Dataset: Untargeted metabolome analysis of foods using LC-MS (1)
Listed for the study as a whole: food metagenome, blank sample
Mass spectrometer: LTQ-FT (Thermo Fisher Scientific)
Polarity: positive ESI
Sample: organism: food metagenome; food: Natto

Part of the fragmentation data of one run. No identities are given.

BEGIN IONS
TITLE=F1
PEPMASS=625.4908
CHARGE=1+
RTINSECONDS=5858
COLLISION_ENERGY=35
607.355 5
484.510 6
483.461 14
454.342 56
440.247 100
426.260 90
412.258 9
398.350 13
373.237 2
END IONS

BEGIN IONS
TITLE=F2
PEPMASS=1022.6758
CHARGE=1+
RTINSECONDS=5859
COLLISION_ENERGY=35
1004.535 69
994.552 4
986.720 5
909.463 19
907.643 6
891.561 28
873.607 6
863.385 19
794.574 12
778.394 8
685.528 100
681.454 9
667.482 10
663.453 5
645.409 5
582.272 13
564.339 6
554.322 19
536.223 4
469.321 7
455.191 3
441.266 7
END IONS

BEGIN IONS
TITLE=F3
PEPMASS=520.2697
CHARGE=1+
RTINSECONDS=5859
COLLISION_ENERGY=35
502.467 14
489.133 100
383.217 5
369.086 10
293.091 4
184.095 3
END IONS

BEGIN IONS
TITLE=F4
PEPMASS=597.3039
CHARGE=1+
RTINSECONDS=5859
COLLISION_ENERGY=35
587.997 13
580.566 9
579.013 100
561.465 18
560.683 10
540.098 11
494.885 11
493.487 6
478.667 5
459.288 5
449.262 7
444.883 5
425.422 5
409.208 9
405.922 11
385.019 4
369.403 5
337.283 64
335.214 5
321.131 7
315.124 14
279.084 5
END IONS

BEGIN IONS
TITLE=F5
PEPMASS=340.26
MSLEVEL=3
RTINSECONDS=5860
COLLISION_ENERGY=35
322.347 37
312.312 47
294.346 100
266.296 4
239.038 7
136.898 3
102.052 5
END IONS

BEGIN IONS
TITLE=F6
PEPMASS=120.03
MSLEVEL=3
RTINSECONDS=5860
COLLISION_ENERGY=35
101.942 100
73.914 45
END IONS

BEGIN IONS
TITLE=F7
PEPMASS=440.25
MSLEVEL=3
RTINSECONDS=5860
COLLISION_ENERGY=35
412.882 2
412.260 100
341.366 8
END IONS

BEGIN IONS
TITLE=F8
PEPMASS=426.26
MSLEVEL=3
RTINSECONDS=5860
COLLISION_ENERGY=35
398.320 100
355.263 5
327.166 8
END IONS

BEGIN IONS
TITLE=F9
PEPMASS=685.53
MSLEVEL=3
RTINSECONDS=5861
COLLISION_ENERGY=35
667.354 64
649.625 12
639.426 8
622.505 27
572.288 15
568.277 18
554.355 100
536.280 54
526.181 9
508.998 7
508.151 27
459.417 35
455.246 60
441.315 59
423.180 38
395.099 38
360.294 8
342.098 16
328.195 17
295.265 8
229.194 8
226.937 10
END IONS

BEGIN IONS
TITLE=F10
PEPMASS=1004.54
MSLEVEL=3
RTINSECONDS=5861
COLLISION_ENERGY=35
986.425 41
968.479 22
951.878 6
905.394 5
891.623 88
873.327 52
846.050 38
845.357 23
792.564 10
788.433 6
777.802 4
775.812 34
760.676 8
718.042 4
667.524 100
663.009 6
645.512 36
644.631 24
546.083 12
508.523 14
468.891 24
450.821 15
END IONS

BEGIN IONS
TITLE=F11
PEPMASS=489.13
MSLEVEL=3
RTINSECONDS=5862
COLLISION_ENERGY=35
471.340 3
425.375 2
383.177 100
369.240 53
365.156 2
351.400 3
293.185 49
265.001 3
263.057 5
247.094 33
232.872 9
229.076 29
209.195 23
207.214 3
203.159 4
191.071 4
185.106 9
173.006 4
167.147 6
157.026 2
155.117 3
141.080 3
END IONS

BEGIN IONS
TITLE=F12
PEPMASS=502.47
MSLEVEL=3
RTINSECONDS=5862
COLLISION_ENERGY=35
443.385 100
440.766 2
318.483 2
307.276 2
289.229 2
163.088 2
146.021 7
END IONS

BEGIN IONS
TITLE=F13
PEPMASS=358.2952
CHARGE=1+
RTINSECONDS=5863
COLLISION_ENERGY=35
341.272 2
340.263 100
322.332 3
312.202 7
119.970 51
101.864 2
END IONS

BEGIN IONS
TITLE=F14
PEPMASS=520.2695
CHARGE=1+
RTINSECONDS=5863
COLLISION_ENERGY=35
502.529 10
489.149 100
383.212 5
369.167 11
293.158 4
184.018 2
END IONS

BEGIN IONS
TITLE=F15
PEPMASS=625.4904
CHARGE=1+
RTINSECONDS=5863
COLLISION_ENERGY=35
607.434 8
484.568 4
454.306 38
440.286 100
426.273 79
412.244 13
398.187 9
341.156 2
327.217 2
END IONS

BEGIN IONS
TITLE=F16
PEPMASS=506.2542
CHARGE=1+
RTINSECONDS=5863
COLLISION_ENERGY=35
489.057 100
END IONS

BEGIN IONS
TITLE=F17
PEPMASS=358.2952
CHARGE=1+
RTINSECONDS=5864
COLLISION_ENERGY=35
341.277 93
340.274 100
322.282 3
313.295 6
312.263 7
120.958 11
119.937 76
101.849 2
END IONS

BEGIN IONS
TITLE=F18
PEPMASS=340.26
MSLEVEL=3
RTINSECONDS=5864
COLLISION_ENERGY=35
322.325 38
312.265 45
297.130 2
295.959 3
294.332 100
266.259 9
239.190 6
102.052 3
END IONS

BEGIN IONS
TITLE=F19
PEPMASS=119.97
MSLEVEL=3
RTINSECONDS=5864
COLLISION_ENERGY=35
101.900 100
73.958 44
END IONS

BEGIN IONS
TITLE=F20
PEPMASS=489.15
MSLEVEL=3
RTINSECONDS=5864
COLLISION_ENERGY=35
471.061 3
383.231 100
369.257 40
365.185 3
293.068 55
265.100 13
263.146 6
247.078 20
232.920 6
231.087 5
229.018 31
225.395 5
209.155 14
207.170 7
203.122 5
192.115 3
187.172 2
185.028 10
173.085 5
167.135 4
END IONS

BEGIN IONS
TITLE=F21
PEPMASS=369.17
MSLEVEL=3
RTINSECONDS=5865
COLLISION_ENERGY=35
263.259 26
202.980 6
193.289 12
104.942 100
END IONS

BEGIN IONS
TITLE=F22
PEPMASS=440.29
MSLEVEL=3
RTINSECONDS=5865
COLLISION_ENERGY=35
412.257 100
341.352 7
END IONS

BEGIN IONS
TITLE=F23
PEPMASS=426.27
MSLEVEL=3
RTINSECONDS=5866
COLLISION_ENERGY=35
398.321 100
355.402 3
327.367 8
END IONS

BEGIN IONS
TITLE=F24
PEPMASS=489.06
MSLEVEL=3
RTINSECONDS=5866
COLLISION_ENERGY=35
443.165 14
429.539 17
383.043 77
369.109 100
358.100 19
293.109 84
270.077 13
264.934 12
247.050 21
244.936 8
239.988 12
232.557 6
229.238 9
208.929 3
156.973 7
145.028 12
END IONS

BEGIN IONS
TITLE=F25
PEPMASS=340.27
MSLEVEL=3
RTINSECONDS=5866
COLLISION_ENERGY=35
322.267 52
312.330 41
295.408 2
294.379 100
239.061 10
101.993 5
END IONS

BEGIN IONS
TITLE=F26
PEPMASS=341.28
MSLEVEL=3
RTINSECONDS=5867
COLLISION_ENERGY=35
323.302 40
313.450 30
312.813 9
295.364 100
294.409 15
266.460 2
251.275 4
240.046 4
110.756 5
101.773 5
END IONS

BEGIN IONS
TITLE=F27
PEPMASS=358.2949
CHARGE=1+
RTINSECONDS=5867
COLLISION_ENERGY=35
341.304 100
340.257 69
313.318 9
312.235 8
120.996 11
119.997 72
END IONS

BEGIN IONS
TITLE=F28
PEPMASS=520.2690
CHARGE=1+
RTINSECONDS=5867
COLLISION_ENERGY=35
502.463 11
489.196 100
383.182 4
369.036 9
293.198 5
END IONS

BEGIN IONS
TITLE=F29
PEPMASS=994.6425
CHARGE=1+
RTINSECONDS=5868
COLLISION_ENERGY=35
976.609 77
966.698 7
949.430 6
881.434 21
877.525 18
863.623 20
849.381 11
835.373 7
780.500 10
764.407 7
750.459 10
685.399 67
671.512 100
667.365 17
653.443 17
649.204 10
568.208 9
554.387 21
540.373 6
536.320 10
441.269 13
423.269 7
END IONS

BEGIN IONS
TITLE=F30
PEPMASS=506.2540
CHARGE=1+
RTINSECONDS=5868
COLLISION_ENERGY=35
492.871 4
489.261 100
488.541 55
487.388 13
477.766 6
474.396 7
457.295 3
442.336 7
421.411 4
419.198 2
404.652 4
391.089 4
381.205 2
375.100 6
341.281 4
319.331 2
294.259 3
285.328 3
277.302 4
267.159 2
230.123 2
217.083 4
END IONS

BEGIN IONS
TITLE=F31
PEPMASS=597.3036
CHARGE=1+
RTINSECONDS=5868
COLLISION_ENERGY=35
580.523 17
579.328 100
578.500 47
561.682 10
561.041 28
556.110 9
547.499 12
532.101 13
526.753 13
505.193 19
497.551 9
466.984 18
465.898 10
447.514 10
426.263 14
407.409 11
337.249 70
335.299 8
325.219 8
317.054 16
293.182 11
278.027 9
END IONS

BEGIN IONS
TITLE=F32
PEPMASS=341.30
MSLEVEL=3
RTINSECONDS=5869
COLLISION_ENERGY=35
323.350 48
313.257 51
295.204 100
251.163 7
247.059 3
240.203 5
233.266 4
121.103 4
102.139 8
END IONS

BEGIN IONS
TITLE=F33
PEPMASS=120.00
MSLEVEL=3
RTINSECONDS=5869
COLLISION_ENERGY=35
101.987 100
73.957 48
END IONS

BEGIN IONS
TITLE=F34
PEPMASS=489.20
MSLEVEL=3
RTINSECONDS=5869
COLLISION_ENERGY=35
383.196 100
369.211 56
367.280 4
311.007 3
305.030 2
293.081 100
265.123 18
263.169 4
249.284 5
247.104 11
244.571 4
232.812 4
229.105 43
221.075 8
209.281 18
207.129 15
203.093 6
194.454 4
191.691 4
173.053 7
168.966 3
142.774 3
END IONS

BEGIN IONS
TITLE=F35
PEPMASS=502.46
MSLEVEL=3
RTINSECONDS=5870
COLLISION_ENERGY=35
443.335 100
408.722 3
367.428 2
322.421 2
307.292 7
175.141 4
END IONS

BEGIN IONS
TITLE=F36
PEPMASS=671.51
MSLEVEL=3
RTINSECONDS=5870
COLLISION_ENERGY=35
653.325 16
635.578 5
608.966 9
608.240 12
598.656 8
582.531 25
540.289 39
536.144 16
522.495 14
512.336 32
494.253 14
445.430 39
441.348 100
427.318 9
423.111 21
413.476 11
395.155 16
346.345 8
326.226 9
227.144 11
198.926 8
184.732 7
END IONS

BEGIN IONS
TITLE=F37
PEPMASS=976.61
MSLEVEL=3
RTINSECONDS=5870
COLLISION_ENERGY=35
958.543 95
891.995 24
863.606 28
860.448 20
859.371 19
845.453 27
831.312 24
778.375 16
762.520 31
748.313 23
746.794 46
733.566 13
732.706 18
667.568 58
653.431 100
635.375 28
568.568 14
550.329 33
532.247 23
526.422 24
522.581 22
508.374 16
END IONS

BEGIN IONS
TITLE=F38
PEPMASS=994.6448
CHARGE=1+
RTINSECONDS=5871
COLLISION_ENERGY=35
976.664 94
966.317 10
958.691 7
881.503 41
877.390 21
863.578 20
849.483 9
835.198 14
780.750 15
766.471 8
685.505 81
671.583 100
670.965 15
667.430 23
653.320 16
635.176 7
568.326 7
554.347 17
536.394 9
512.101 5
441.301 16
423.207 9
END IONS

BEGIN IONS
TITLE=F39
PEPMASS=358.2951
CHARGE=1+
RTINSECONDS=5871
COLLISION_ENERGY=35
341.335 100
340.297 40
323.380 3
322.353 4
313.296 9
312.297 6
251.237 8
121.029 12
119.918 48
END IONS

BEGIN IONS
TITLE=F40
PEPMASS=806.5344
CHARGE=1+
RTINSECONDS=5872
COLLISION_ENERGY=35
788.319 2
595.571 100
END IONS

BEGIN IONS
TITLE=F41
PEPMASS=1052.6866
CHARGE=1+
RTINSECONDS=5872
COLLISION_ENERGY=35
1034.716 100
1034.024 11
1016.704 22
923.717 8
921.447 10
903.245 9
840.773 7
810.483 11
792.683 5
790.747 8
693.521 10
692.542 7
685.397 47
683.559 7
675.377 8
665.112 13
598.505 42
594.345 5
552.206 23
483.423 12
481.322 7
370.098 11
END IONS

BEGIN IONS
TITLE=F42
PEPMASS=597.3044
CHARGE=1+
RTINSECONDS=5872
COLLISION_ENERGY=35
579.410 90
578.756 100
561.386 41
560.047 10
551.129 8
523.398 16
522.442 12
520.137 11
519.249 17
511.513 7
505.244 9
470.525 8
469.311 9
437.250 16
426.125 14
425.248 19
423.160 12
358.204 12
337.392 79
335.170 11
307.016 8
261.200 11
END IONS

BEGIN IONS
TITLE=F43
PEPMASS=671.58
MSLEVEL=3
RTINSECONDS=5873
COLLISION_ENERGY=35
653.611 36
635.399 7
558.484 7
554.472 14
550.252 8
540.381 65
536.162 15
522.353 36
512.239 9
509.537 9
494.236 10
455.530 9
445.278 34
441.206 100
427.355 8
423.123 29
409.420 7
395.128 8
326.070 10
314.202 7
227.023 16
199.333 13
END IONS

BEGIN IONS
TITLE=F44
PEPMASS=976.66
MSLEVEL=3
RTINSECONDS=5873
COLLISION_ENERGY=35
958.621 79
948.356 27
877.470 26
863.358 22
859.589 18
845.561 85
817.412 18
762.456 37
748.450 59
746.329 22
719.141 18
667.557 100
653.423 92
649.132 23
631.706 24
617.234 35
603.901 17
558.245 16
554.574 16
518.151 18
449.540 23
436.727 18
END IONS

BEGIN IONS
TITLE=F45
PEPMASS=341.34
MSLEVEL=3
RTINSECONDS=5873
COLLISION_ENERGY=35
323.431 53
313.214 32
295.365 100
251.471 10
240.262 13
239.211 6
214.787 3
197.370 3
135.140 3
END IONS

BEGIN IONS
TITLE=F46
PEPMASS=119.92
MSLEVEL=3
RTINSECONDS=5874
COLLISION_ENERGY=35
101.915 100
73.964 48
END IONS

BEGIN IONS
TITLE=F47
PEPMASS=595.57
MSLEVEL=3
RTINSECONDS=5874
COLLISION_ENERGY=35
539.742 17
503.768 18
485.614 9
440.320 22
335.602 10
329.504 6
317.327 100
299.399 25
287.283 8
271.001 9
261.169 44
253.476 15
243.158 51
239.145 27
233.081 9
225.444 24
219.371 18
201.261 20
199.116 14
197.223 12
181.506 8
175.124 5
END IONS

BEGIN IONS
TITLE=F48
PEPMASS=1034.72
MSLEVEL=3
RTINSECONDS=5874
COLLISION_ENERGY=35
1016.511 100
1006.732 11
921.659 18
903.571 24
806.704 18
804.584 9
802.698 8
788.580 10
742.245 8
710.251 9
707.481 15
693.049 11
691.913 11
685.720 18
675.680 26
675.080 12
667.791 11
647.353 14
598.719 12
554.372 14
480.893 16
451.423 11
END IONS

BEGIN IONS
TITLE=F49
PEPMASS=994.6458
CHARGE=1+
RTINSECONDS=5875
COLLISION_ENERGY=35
976.577 78
966.735 6
958.489 8
881.468 20
877.455 14
863.574 16
849.437 9
835.335 8
780.541 6
766.444 5
750.293 5
685.508 63
671.519 100
667.394 21
653.427 11
635.483 7
568.458 10
554.388 19
540.415 6
522.252 5
441.270 12
423.145 8
END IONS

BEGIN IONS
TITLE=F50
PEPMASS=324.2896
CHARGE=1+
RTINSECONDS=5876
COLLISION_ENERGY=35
307.376 100
271.124 3
268.170 91
263.312 45
249.304 3
242.190 6
240.168 7
216.806 4
212.093 5
200.192 5
175.076 3
147.178 2
134.899 4
133.120 5
123.038 5
END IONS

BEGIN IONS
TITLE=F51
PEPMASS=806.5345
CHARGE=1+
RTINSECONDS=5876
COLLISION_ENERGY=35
595.553 100
END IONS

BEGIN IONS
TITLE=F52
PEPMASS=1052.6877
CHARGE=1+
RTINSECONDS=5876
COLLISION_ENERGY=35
1034.656 100
1033.930 14
1016.301 9
923.557 6
921.438 15
814.324 8
810.620 9
701.536 6
697.423 7
695.494 6
686.468 17
685.449 27
667.417 6
665.341 8
598.523 36
580.539 8
570.321 7
554.229 6
552.300 9
483.453 15
437.238 11
368.345 6
END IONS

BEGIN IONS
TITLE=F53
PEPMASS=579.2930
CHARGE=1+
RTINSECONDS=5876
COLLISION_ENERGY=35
561.406 100
560.716 14
490.276 6
489.140 4
439.301 2
337.330 49
335.147 7
317.159 15
261.134 3
END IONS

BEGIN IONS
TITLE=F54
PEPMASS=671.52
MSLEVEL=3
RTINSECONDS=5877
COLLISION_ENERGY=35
666.446 9
653.502 47
608.600 6
607.654 8
540.532 56
536.158 12
522.318 88
512.473 27
494.162 29
445.442 13
441.308 100
427.906 6
427.150 60
423.139 11
409.135 52
395.093 25
346.408 19
328.067 16
283.178 8
281.255 22
238.928 10
227.007 9
END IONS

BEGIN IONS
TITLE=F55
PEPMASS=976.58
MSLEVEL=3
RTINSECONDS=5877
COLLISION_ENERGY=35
958.967 42
958.363 58
877.551 24
863.503 41
849.494 24
845.411 23
831.652 45
817.282 76
790.632 30
762.444 57
760.632 23
747.717 26
746.667 26
732.123 22
700.198 21
667.465 100
653.424 70
649.409 42
645.323 25
631.568 25
532.063 24
427.369 19
END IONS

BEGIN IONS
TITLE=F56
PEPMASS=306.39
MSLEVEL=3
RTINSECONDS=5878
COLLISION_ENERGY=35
304.557 25
289.628 69
278.501 58
264.248 58
245.415 25
222.251 82
185.002 69
182.148 85
161.005 51
159.819 17
146.576 46
138.910 42
127.949 14
124.156 100
117.210 62
97.980 45
END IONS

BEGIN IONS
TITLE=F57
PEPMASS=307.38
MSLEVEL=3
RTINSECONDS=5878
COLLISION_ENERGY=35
261.402 4
251.580 8
247.418 11
245.339 100
237.280 32
229.041 11
222.836 10
215.214 10
209.333 7
201.345 12
193.275 5
187.204 8
177.086 9
175.161 22
163.166 20
161.270 10
149.253 26
147.282 6
137.033 5
110.890 9
108.984 16
96.839 4
END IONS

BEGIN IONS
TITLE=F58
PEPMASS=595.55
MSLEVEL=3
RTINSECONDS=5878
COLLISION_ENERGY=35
521.785 25
380.343 21
333.281 7
317.325 100
299.083 23
281.140 6
273.491 5
261.353 31
243.353 6
233.281 4
215.413 3
214.109 5
211.244 9
201.291 20
189.149 9
187.266 17
185.252 3
183.152 5
179.201 7
175.196 11
173.218 8
170.900 3
END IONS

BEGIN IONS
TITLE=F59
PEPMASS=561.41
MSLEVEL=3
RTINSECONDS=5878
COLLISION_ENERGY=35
489.553 4
337.376 100
329.477 3
319.346 8
299.288 10
245.221 6
END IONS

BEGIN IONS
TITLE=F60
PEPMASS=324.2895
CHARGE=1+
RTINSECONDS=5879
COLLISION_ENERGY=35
268.213 100
263.221 70
254.183 7
240.214 15
228.224 6
226.131 7
217.060 4
214.266 8
212.236 4
200.037 12
198.097 7
189.125 5
186.092 6
179.209 4
172.097 7
167.050 4
165.055 6
162.895 5
161.088 9
146.938 5
143.941 4
122.959 4
END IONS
